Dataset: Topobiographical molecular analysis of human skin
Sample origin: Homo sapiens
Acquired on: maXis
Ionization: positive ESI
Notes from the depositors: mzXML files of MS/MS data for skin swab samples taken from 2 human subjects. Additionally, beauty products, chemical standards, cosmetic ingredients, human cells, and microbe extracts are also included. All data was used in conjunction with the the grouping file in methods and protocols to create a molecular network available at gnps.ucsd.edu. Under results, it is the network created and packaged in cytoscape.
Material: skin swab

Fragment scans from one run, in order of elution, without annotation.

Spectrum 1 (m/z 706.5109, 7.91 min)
#m/z,int %
105.0341,3
177.0911,5
349.2771,4
350.2715,3
365.1363,13
366.1356,5
685.5389,3
702.5615,8
703.5651,7
706.5159,100

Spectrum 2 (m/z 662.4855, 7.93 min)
#m/z,int %
265.1665,2
385.2354,2
641.5096,3
642.5126,2
650.5380,2
658.5339,7
659.3646,2
659.5451,8
660.5275,2
662.4888,100

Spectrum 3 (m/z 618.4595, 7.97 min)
#m/z,int %
133.0859,8
170.9664,6
178.0944,6
199.1214,6
245.9346,10
261.1132,6
285.7213,7
309.3032,7
615.5082,11
618.4628,100

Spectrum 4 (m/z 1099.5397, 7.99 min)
#m/z,int %
105.0324,20
177.0895,100
178.0921,14
201.1130,9
377.1951,75
378.1988,16
577.2983,27
578.2992,19
777.4026,32
778.4122,8

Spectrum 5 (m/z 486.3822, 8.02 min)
#m/z,int %
405.3546,4
466.4108,2
486.3842,100

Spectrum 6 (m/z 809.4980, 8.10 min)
#m/z,int %
459.3279,2
469.2402,2
509.3075,4
537.3000,3
538.3001,2
577.3699,3
683.3622,4
723.4349,3
806.5590,2
809.5009,100

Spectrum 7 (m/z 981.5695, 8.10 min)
#m/z,int %
201.1134,6
341.2683,4
495.2538,6
496.2611,4
564.3582,3
641.3089,7
695.3647,5
709.4089,5
977.6232,4
981.5759,100

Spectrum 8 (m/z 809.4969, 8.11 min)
#m/z,int %
101.0613,2
177.0920,3
469.2399,3
509.3060,2
537.3000,2
577.3687,2
723.4307,3
788.5222,3
805.5542,2
809.4993,100

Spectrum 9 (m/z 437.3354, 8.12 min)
#m/z,int %
134.1014,6
143.0928,6
224.1101,5
285.2877,6
299.1979,6
337.2467,6
391.3299,7
399.2499,6
419.3725,6
437.3356,100

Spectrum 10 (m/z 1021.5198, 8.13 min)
#m/z,int %
177.0908,15
545.2352,5
599.2814,5
799.3869,38
800.3882,20
801.3903,8
817.3981,26
818.4005,13
881.3683,7
1021.5244,100

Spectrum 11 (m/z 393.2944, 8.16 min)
#m/z,int %
145.1007,11
149.0219,9
151.1506,9
173.1293,9
245.2255,21
251.0471,29
263.2394,24
337.1044,10
377.3199,17
393.2962,100

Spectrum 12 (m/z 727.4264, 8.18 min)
#m/z,int %
141.1626,16
142.1686,3
223.1447,20
224.1444,3
337.1020,3
363.2990,13
364.3010,4
365.1348,100
366.1381,22
367.1428,3

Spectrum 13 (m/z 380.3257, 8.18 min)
#m/z,int %
105.0680,38
107.0854,16
129.0677,16
131.0830,16
141.1622,100
142.1663,25
145.0994,35
159.1158,23
223.1414,34
287.2756,17

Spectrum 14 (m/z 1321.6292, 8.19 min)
#m/z,int %
177.0904,9
178.0919,2
255.1584,2
377.1947,8
378.1972,4
1316.6772,3
1317.6796,8
1318.6830,7
1319.6837,3
1321.6364,100

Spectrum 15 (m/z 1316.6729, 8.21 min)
#m/z,int %
105.0318,11
177.0896,81
201.1097,17
255.1570,16
377.1948,83
378.1967,22
383.2041,10
401.2148,12
577.2985,13
1316.6759,100

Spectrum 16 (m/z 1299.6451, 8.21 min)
#m/z,int %
177.0894,100
178.0928,14
201.1117,14
377.1940,98
383.2056,11
577.3044,29
777.4019,28
778.4135,15
1177.6138,12
1299.6611,14

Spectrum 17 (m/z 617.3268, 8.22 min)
#m/z,int %
142.9372,3
195.0604,2
243.1200,2
265.1006,2
405.2897,2
497.3795,10
498.3826,2
513.3770,4
537.3755,2
617.3296,100

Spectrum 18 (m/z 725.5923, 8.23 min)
#m/z,int %
141.1627,30
142.1667,3
223.1439,33
224.1492,6
363.2998,24
364.3060,6
365.1343,100
366.1391,17
722.3161,4
725.5968,5

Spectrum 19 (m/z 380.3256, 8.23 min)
#m/z,int %
97.0173,4
133.0995,6
141.1626,100
142.1664,14
145.0965,3
149.0203,7
223.1433,53
224.1497,10
233.2283,3
363.3010,9

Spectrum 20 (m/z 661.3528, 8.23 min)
#m/z,int %
142.9369,5
177.0919,3
239.0838,3
265.1055,3
377.1989,3
541.4077,20
542.4135,6
557.3973,3
659.4297,3
661.3572,100

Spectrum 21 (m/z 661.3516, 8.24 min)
#m/z,int %
142.9378,4
151.0316,2
177.0874,2
195.0593,2
405.2879,2
497.3773,2
541.4046,11
542.4119,4
659.4351,3
661.3552,100

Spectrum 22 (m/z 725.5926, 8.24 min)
#m/z,int %
141.1625,28
142.1656,5
223.1449,43
224.1465,4
343.1506,3
363.2995,39
364.3043,7
365.1345,100
366.1375,20
725.5938,4

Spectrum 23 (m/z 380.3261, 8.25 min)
#m/z,int %
97.0055,5
99.1169,14
112.9965,5
119.0870,5
141.1631,100
142.1661,21
223.1444,79
224.1454,14
241.1553,8
363.2991,29

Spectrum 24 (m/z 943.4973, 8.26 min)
#m/z,int %
105.0344,9
177.0894,14
199.1691,23
200.1697,12
377.1847,11
400.2796,9
545.2313,13
567.3083,11
621.3607,10
943.5053,100

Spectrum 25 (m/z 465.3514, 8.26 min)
#m/z,int %
105.0350,4
141.1588,4
149.0201,4
149.1318,5
164.1365,4
171.0360,5
182.9116,4
264.8799,4
463.3337,6
465.3539,100

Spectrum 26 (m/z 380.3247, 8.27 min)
#m/z,int %
97.0061,5
99.1150,6
141.1636,100
142.1669,14
221.8391,6
223.1450,54
224.1487,7
341.2308,6
363.3015,17
364.3120,8

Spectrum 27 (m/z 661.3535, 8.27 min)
#m/z,int %
239.0855,9
309.1303,4
341.2662,5
377.1960,8
378.1911,4
541.4094,16
542.4097,9
581.3989,7
581.4606,6
661.3548,100

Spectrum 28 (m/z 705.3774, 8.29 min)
#m/z,int %
195.0573,4
239.0852,9
365.1348,15
366.1393,5
585.4319,27
586.4410,7
605.4448,5
702.3791,4
703.3765,4
705.3821,100

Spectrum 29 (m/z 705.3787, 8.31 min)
#m/z,int %
195.0638,3
239.0816,7
309.1284,6
365.1333,7
366.1376,5
585.4319,20
586.4368,9
587.4432,5
702.3653,6
705.3807,100

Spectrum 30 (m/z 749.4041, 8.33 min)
#m/z,int %
173.1503,3
385.2834,18
386.2857,8
629.4584,27
630.4627,9
631.4651,3
648.4720,7
649.4752,3
745.4866,3
749.4083,100

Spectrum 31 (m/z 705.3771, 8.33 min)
#m/z,int %
195.0621,6
239.0851,11
365.1349,24
585.4300,35
586.4383,10
604.4504,9
701.3609,9
702.3652,23
703.3654,14
705.3810,100

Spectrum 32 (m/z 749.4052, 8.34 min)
#m/z,int %
309.2779,4
385.2837,20
541.4059,4
629.4567,30
630.4642,11
631.4628,5
645.4483,5
647.4670,4
648.4738,10
749.4075,100

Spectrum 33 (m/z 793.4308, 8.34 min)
#m/z,int %
283.1136,4
309.2828,3
435.3557,8
673.4833,26
674.4887,11
691.4977,4
692.4966,12
693.4972,9
694.5068,5
793.4330,100

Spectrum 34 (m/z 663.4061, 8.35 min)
#m/z,int %
105.0328,13
111.0427,5
177.0900,100
178.0931,10
341.2668,63
342.2700,14
377.1946,46
378.1978,9
541.3685,12
542.3718,5

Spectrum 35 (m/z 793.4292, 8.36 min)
#m/z,int %
295.1994,6
435.3606,9
673.4837,36
674.4874,12
675.4961,8
692.4974,13
693.4993,5
705.3758,4
791.6807,4
793.4332,100

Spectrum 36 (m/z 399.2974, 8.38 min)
#m/z,int %
91.0549,12
117.0692,10
147.1138,10
245.1223,23
323.2900,13
383.2998,12
383.3312,10
397.2839,12
397.3246,13
399.2997,100

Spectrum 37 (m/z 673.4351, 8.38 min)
#m/z,int %
111.0428,5
129.0546,7
175.0105,8
261.1214,5
273.1676,10
295.1524,7
313.1587,16
393.1266,7
533.2820,7
673.4396,100

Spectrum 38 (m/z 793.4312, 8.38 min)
#m/z,int %
105.0357,6
140.0860,6
337.1058,6
365.1320,8
435.3605,6
477.3163,16
478.3174,9
673.4847,31
674.4833,12
793.4340,100

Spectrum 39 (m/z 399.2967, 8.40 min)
#m/z,int %
125.1304,5
172.0885,5
175.1430,5
239.2327,5
257.2253,5
259.1412,10
381.3562,5
397.3270,7
397.4486,5
399.2984,100

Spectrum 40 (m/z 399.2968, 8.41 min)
#m/z,int %
111.0481,4
146.0763,5
159.1170,5
199.1493,4
245.1228,12
259.1413,6
383.3487,5
397.3332,5
397.3827,6
399.2986,100

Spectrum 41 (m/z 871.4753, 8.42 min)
#m/z,int %
177.0909,15
327.2542,6
435.3596,19
545.2377,6
774.5865,11
779.5454,10
867.5325,8
868.5397,8
869.5541,9
871.4785,100

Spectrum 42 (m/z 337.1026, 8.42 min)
#m/z,int %
114.0903,5
129.1068,4
135.1190,3
212.1989,5
254.2445,4
268.2609,5
303.3027,7
304.3074,4
321.3164,11
337.1039,100

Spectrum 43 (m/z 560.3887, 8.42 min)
#m/z,int %
94.0790,4
137.0973,4
179.0667,4
239.0896,4
257.0993,11
295.2255,5
323.2926,9
557.4404,6
558.3728,8
560.3900,100

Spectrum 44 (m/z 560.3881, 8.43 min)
#m/z,int %
236.1262,6
249.1898,6
323.2938,17
369.2277,10
370.2321,7
542.4946,6
557.4467,10
558.3870,7
558.4466,7
560.3911,100

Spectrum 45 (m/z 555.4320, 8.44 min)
#m/z,int %
107.0476,19
121.1001,24
148.1114,16
162.1256,20
190.1236,23
236.1272,100
254.1356,69
366.2594,73
367.2681,17
538.4134,18

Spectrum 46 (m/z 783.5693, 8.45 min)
#m/z,int %
393.2961,100
394.3000,24
395.3000,5
413.2650,43
414.2680,13
415.2757,3

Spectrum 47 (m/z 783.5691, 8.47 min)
#m/z,int %
149.0231,5
175.0141,5
377.3161,6
391.2802,10
393.2967,100
394.3005,27
395.2978,6
413.2637,46
414.2660,15
415.2766,9

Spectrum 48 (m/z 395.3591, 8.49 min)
#m/z,int %
117.0714,38
133.1014,66
142.0768,47
145.1009,100
149.0208,54
155.1791,38
159.1161,35
215.1792,37
227.1781,36
393.2960,63

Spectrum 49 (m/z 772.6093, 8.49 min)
#m/z,int %
163.1447,10
177.1093,7
337.1042,9
338.1027,7
365.1339,11
391.2814,7
399.2980,19
413.2804,9
755.5834,18
772.6129,100

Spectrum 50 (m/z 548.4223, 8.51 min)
#m/z,int %
115.1109,17
173.1519,16
277.2206,14
295.2234,16
347.2807,13
539.9128,71
540.4139,63
540.9136,21
542.3910,17
548.4230,100

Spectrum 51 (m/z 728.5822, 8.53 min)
#m/z,int %
133.0858,4
227.1211,4
337.1023,100
338.1058,13
339.1144,5
453.2465,8
691.4709,4
711.5568,7
726.5239,4
728.5854,34

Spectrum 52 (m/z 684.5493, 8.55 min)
#m/z,int %
133.0827,12
295.2273,12
337.2697,12
351.2520,19
355.2851,23
369.2639,11
667.5278,32
668.5365,9
682.5747,10
684.5579,100

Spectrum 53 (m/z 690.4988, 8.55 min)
#m/z,int %
105.0328,22
141.1112,23
177.0892,56
355.2816,45
356.2819,13
377.1956,42
620.4644,14
687.4545,53
688.4607,24
690.5024,100

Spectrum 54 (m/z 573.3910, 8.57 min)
#m/z,int %
111.0426,9
147.0424,9
175.1104,13
202.1214,19
227.1994,10
277.2122,11
295.2273,11
299.2224,9
571.3807,10
573.3937,100

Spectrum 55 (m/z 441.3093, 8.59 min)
#m/z,int %
138.9917,4
175.0145,100
176.0174,11
177.0187,3
193.0245,10
301.1655,4
305.2430,4
315.1761,3
318.2870,4
399.2960,8

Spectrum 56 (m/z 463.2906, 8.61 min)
#m/z,int %
124.9681,3
177.0903,4
222.1058,4
309.2826,4
323.1386,4
328.2636,3
337.1530,11
424.3320,3
460.3640,3
463.2930,100

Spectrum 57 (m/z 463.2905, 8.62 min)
#m/z,int %
139.0737,3
195.1204,4
207.1743,3
323.1382,13
337.1505,10
341.1636,3
447.3980,3
461.3807,5
461.7113,3
463.2922,100

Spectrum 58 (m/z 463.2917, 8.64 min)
#m/z,int %
133.0848,3
195.1230,12
201.1097,3
323.1356,9
337.1523,8
443.3633,3
445.3657,3
447.4024,35
448.4063,9
463.2935,100

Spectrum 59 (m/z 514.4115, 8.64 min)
#m/z,int %
105.0320,14
177.0904,69
227.1244,14
377.1913,11
471.3577,15
471.9907,12
475.2947,23
481.3860,15
511.3988,17
514.4146,100

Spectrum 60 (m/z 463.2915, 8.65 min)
#m/z,int %
133.0851,7
177.1102,4
195.1221,20
196.1227,4
323.1374,7
337.1515,6
341.3378,3
447.4026,73
448.4066,20
463.2930,100
